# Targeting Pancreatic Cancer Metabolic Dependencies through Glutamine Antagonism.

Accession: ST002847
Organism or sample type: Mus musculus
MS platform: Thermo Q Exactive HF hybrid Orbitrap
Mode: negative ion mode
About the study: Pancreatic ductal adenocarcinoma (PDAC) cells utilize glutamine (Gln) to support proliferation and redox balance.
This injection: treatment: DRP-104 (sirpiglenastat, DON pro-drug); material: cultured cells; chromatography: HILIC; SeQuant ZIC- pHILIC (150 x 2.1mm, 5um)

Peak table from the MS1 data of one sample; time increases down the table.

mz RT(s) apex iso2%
324.917 864 3.4e4 -
121.871 864 3.1e4 -
176.892 864 3.0e4 -
254.840 864 2.9e4 -
77.983 864 2.7e4 -
220.899 866 3.5e4 -
396.853 866 3.0e4 -
96.985 868 1.4e5 -
78.970 868 9.6e4 -
94.996 868 8.3e4 -
326.979 868 5.6e4 -
91.036 868 4.4e4 -
372.856 868 4.0e4 -
77.971 868 3.0e4 -
253.923 868 3.0e4 -
176.977 868 3.0e4 -
254.986 868 2.7e4 -
77.993 869 3.2e4 -
185.988 869 2.9e4 -
505.986 870 3.9e4 -
91.038 870 3.6e4 -
392.856 870 2.7e4 -
392.873 870 2.6e4 -
82.953 872 4.5e4 -
121.867 872 3.3e4 -
77.991 872 3.2e4 -
121.843 872 3.0e4 -
121.821 872 2.9e4 -
294.879 873 1.1e5 -
96.951 873 9.4e4 -
235.912 873 6.3e4 -
175.946 873 5.2e4 -
174.937 873 4.2e4 -
179.055 873 4.2e4 -
96.976 873 3.2e4 -
132.867 874 1.3e5 -
330.900 874 7.6e4 -
306.907 874 5.3e4 -
174.904 874 4.9e4 -
236.909 874 4.0e4 -
